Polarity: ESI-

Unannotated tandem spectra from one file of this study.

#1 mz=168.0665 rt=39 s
No.	m/z (Th)	Rel. Int.
1	168.0664	100

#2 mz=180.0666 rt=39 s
No.	m/z (Th)	Rel. Int.
1	163.0402	59
2	180.0667	100

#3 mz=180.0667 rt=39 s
No.	m/z (Th)	Rel. Int.
1	163.0404	64
2	180.0670	100

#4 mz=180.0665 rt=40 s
No.	m/z (Th)	Rel. Int.
1	163.0401	58
2	180.0666	100

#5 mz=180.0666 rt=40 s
No.	m/z (Th)	Rel. Int.
1	180.0667	100

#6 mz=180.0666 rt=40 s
No.	m/z (Th)	Rel. Int.
1	180.0661	100

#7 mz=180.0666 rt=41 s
No.	m/z (Th)	Rel. Int.
1	180.0667	100

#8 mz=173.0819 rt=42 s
No.	m/z (Th)	Rel. Int.
1	173.0819	100

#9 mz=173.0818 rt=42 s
No.	m/z (Th)	Rel. Int.
1	59.0135	87
2	173.0812	100

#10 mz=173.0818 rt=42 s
No.	m/z (Th)	Rel. Int.
1	173.0814	100

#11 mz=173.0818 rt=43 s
No.	m/z (Th)	Rel. Int.
1	173.0818	100

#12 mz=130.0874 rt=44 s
No.	m/z (Th)	Rel. Int.
1	61.9881	29
2	130.0874	100

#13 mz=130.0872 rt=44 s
No.	m/z (Th)	Rel. Int.
1	88.0403	13
2	130.0873	100

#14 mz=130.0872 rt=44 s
No.	m/z (Th)	Rel. Int.
1	88.0404	45
2	130.0875	100

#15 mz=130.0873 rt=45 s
No.	m/z (Th)	Rel. Int.
1	130.0874	100

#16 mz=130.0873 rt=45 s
No.	m/z (Th)	Rel. Int.
1	88.0403	57
2	130.0873	100

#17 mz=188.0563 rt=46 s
No.	m/z (Th)	Rel. Int.
1	188.0563	100

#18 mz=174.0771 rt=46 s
No.	m/z (Th)	Rel. Int.
1	173.0817	77
2	174.0770	100

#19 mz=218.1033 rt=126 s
No.	m/z (Th)	Rel. Int.
1	218.1033	100

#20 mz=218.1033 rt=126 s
No.	m/z (Th)	Rel. Int.
1	88.0403	100

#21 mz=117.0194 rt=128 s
No.	m/z (Th)	Rel. Int.
1	73.0294	100

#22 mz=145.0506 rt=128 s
No.	m/z (Th)	Rel. Int.
1	145.0508	100

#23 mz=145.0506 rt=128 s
No.	m/z (Th)	Rel. Int.
1	101.0608	100

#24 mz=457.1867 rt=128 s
No.	m/z (Th)	Rel. Int.
1	457.1866	100

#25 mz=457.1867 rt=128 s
No.	m/z (Th)	Rel. Int.
1	117.0193	83
2	313.1809	66
3	457.1869	100

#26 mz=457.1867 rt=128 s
No.	m/z (Th)	Rel. Int.
1	117.0193	71
2	313.1811	56
3	457.1873	100

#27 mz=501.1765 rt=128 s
No.	m/z (Th)	Rel. Int.
1	501.1765	100

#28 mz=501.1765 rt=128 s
No.	m/z (Th)	Rel. Int.
1	455.1714	100
2	501.1771	63

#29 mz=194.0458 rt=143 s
No.	m/z (Th)	Rel. Int.
1	144.0454	36
2	194.0458	100

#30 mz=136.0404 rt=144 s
No.	m/z (Th)	Rel. Int.
1	94.0298	12
2	136.0404	100

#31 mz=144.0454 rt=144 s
No.	m/z (Th)	Rel. Int.
1	144.0455	100

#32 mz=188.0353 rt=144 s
No.	m/z (Th)	Rel. Int.
1	144.0455	100
2	188.0353	7

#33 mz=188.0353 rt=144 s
No.	m/z (Th)	Rel. Int.
1	144.0456	100
2	188.0353	7

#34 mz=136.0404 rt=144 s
No.	m/z (Th)	Rel. Int.
1	136.0404	100

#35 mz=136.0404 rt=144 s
No.	m/z (Th)	Rel. Int.
1	94.0298	13
2	136.0404	100

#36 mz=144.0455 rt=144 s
No.	m/z (Th)	Rel. Int.
1	144.0456	100

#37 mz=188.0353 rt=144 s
No.	m/z (Th)	Rel. Int.
1	144.0455	100
2	188.0355	4

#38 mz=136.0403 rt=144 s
No.	m/z (Th)	Rel. Int.
1	94.0298	11
2	136.0404	100

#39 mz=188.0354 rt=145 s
No.	m/z (Th)	Rel. Int.
1	144.0456	100
2	188.0354	7

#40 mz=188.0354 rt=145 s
No.	m/z (Th)	Rel. Int.
1	144.0453	100
2	188.0350	8

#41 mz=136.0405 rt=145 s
No.	m/z (Th)	Rel. Int.
1	94.0301	10
2	136.0406	100

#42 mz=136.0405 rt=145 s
No.	m/z (Th)	Rel. Int.
1	136.0405	100

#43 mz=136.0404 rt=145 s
No.	m/z (Th)	Rel. Int.
1	94.0298	28
2	136.0403	100

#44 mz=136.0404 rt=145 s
No.	m/z (Th)	Rel. Int.
1	94.0299	30
2	136.0406	100

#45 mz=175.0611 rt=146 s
No.	m/z (Th)	Rel. Int.
1	175.0611	100

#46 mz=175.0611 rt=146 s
No.	m/z (Th)	Rel. Int.
1	118.9663	13
2	146.9613	100
3	175.0615	7

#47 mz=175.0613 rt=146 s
No.	m/z (Th)	Rel. Int.
1	118.9663	12
2	146.9613	100
3	175.0625	7

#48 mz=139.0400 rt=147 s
No.	m/z (Th)	Rel. Int.
1	95.0502	100

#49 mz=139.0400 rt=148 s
No.	m/z (Th)	Rel. Int.
1	139.0400	100

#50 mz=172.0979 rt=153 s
No.	m/z (Th)	Rel. Int.
1	111.0816	93
2	172.0980	100

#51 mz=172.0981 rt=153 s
No.	m/z (Th)	Rel. Int.
1	111.0817	62
2	172.0980	100

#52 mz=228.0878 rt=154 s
No.	m/z (Th)	Rel. Int.
1	84.0454	100

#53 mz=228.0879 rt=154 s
No.	m/z (Th)	Rel. Int.
1	228.0879	100

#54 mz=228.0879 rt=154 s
No.	m/z (Th)	Rel. Int.
1	84.0454	100
2	228.0876	12

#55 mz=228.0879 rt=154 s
No.	m/z (Th)	Rel. Int.
1	84.0455	100

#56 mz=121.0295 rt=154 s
No.	m/z (Th)	Rel. Int.
1	121.0297	100

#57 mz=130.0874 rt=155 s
No.	m/z (Th)	Rel. Int.
1	130.0876	100

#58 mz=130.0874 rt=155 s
No.	m/z (Th)	Rel. Int.
1	130.0874	100

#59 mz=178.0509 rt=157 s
No.	m/z (Th)	Rel. Int.
1	178.0509	100

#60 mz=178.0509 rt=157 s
No.	m/z (Th)	Rel. Int.
1	134.0613	100
2	178.0510	23

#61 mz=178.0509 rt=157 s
No.	m/z (Th)	Rel. Int.
1	134.0613	100
2	178.0510	25

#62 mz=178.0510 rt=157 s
No.	m/z (Th)	Rel. Int.
1	134.0611	100

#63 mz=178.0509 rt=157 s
No.	m/z (Th)	Rel. Int.
1	134.0613	100

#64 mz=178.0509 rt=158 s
No.	m/z (Th)	Rel. Int.
1	134.0613	100
2	178.0510	24

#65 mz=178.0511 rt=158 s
No.	m/z (Th)	Rel. Int.
1	134.0613	100
2	178.0511	22

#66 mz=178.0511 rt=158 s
No.	m/z (Th)	Rel. Int.
1	134.0612	100
2	178.0507	28

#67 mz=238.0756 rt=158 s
No.	m/z (Th)	Rel. Int.
1	238.0757	100

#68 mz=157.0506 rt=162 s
No.	m/z (Th)	Rel. Int.
1	113.0609	100

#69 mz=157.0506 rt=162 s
No.	m/z (Th)	Rel. Int.
1	113.0610	100

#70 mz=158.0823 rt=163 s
No.	m/z (Th)	Rel. Int.
1	114.0642	38
2	158.0824	100

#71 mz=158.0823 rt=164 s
No.	m/z (Th)	Rel. Int.
1	114.0925	23
2	158.0824	100

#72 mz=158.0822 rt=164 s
No.	m/z (Th)	Rel. Int.
1	158.0820	100

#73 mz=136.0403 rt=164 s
No.	m/z (Th)	Rel. Int.
1	92.0506	100

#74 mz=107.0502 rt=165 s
No.	m/z (Th)	Rel. Int.
1	107.0503	100

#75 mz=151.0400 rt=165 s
No.	m/z (Th)	Rel. Int.
1	107.0504	100
2	151.0403	6

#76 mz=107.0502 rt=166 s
No.	m/z (Th)	Rel. Int.
1	107.0502	100

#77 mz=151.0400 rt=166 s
No.	m/z (Th)	Rel. Int.
1	151.0400	100

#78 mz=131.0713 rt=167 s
No.	m/z (Th)	Rel. Int.
1	85.0659	100
2	131.0714	70

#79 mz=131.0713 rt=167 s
No.	m/z (Th)	Rel. Int.
1	85.0658	100
2	131.0713	70

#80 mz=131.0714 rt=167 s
No.	m/z (Th)	Rel. Int.
1	85.0658	100
2	131.0716	66

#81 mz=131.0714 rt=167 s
No.	m/z (Th)	Rel. Int.
1	85.0658	100
2	131.0715	68

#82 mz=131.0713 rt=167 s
No.	m/z (Th)	Rel. Int.
1	85.0658	100
2	131.0714	63

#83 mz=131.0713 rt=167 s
No.	m/z (Th)	Rel. Int.
1	85.0658	100
2	131.0714	68

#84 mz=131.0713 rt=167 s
No.	m/z (Th)	Rel. Int.
1	85.0658	100

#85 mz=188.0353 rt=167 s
No.	m/z (Th)	Rel. Int.
1	116.0506	100

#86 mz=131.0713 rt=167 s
No.	m/z (Th)	Rel. Int.
1	85.0658	100
2	131.0714	44

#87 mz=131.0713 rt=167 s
No.	m/z (Th)	Rel. Int.
1	85.0658	100
2	131.0714	46

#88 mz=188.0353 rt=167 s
No.	m/z (Th)	Rel. Int.
1	131.0714	100
2	132.0746	7

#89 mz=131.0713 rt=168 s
No.	m/z (Th)	Rel. Int.
1	85.0657	100
2	131.0712	66

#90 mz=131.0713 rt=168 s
No.	m/z (Th)	Rel. Int.
1	85.0658	100
2	131.0714	75

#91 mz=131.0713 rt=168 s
No.	m/z (Th)	Rel. Int.
1	85.0657	100
2	131.0712	44

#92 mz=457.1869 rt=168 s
No.	m/z (Th)	Rel. Int.
1	457.1870	100

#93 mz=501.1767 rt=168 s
No.	m/z (Th)	Rel. Int.
1	501.1767	100

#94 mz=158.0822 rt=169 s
No.	m/z (Th)	Rel. Int.
1	158.0822	100

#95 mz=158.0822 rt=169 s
No.	m/z (Th)	Rel. Int.
1	114.0922	26
2	158.0819	100

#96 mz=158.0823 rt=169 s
No.	m/z (Th)	Rel. Int.
1	114.0924	24
2	158.0822	100

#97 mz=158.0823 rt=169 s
No.	m/z (Th)	Rel. Int.
1	114.0926	23
2	158.0824	100

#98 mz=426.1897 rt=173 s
No.	m/z (Th)	Rel. Int.
1	426.1898	100

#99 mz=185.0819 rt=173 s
No.	m/z (Th)	Rel. Int.
1	141.0922	100

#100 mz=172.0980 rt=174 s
No.	m/z (Th)	Rel. Int.
1	130.0873	11
2	172.0980	100

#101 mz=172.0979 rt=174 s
No.	m/z (Th)	Rel. Int.
1	130.0873	100
2	172.0978	28

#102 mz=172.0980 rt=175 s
No.	m/z (Th)	Rel. Int.
1	130.0874	100
2	172.0977	15

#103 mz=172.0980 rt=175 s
No.	m/z (Th)	Rel. Int.
1	130.0875	100
2	172.0979	18

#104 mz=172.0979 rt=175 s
No.	m/z (Th)	Rel. Int.
1	130.0875	100
2	172.0979	20

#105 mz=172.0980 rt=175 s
No.	m/z (Th)	Rel. Int.
1	130.0872	100
2	172.0976	32

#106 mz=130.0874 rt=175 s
No.	m/z (Th)	Rel. Int.
1	130.0873	100

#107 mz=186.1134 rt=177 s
No.	m/z (Th)	Rel. Int.
1	125.0972	71
2	186.1135	100

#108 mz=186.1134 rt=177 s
No.	m/z (Th)	Rel. Int.
1	125.0972	67
2	186.1135	100

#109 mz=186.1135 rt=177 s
No.	m/z (Th)	Rel. Int.
1	125.0973	77
2	186.1137	100

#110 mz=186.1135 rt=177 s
No.	m/z (Th)	Rel. Int.
1	125.0970	76
2	186.1133	100

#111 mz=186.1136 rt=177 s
No.	m/z (Th)	Rel. Int.
1	125.0970	76
2	186.1134	100

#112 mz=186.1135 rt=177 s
No.	m/z (Th)	Rel. Int.
1	125.0973	87
2	186.1136	100

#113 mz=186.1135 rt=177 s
No.	m/z (Th)	Rel. Int.
1	125.0971	96
2	186.1135	100

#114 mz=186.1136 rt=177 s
No.	m/z (Th)	Rel. Int.
1	125.0972	73
2	186.1136	100

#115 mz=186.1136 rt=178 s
No.	m/z (Th)	Rel. Int.
1	125.0973	85
2	186.1136	100

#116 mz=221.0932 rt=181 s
No.	m/z (Th)	Rel. Int.
1	221.0933	100

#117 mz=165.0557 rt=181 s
No.	m/z (Th)	Rel. Int.
1	165.0556	100

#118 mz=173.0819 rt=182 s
No.	m/z (Th)	Rel. Int.
1	111.0814	100
2	173.0817	73
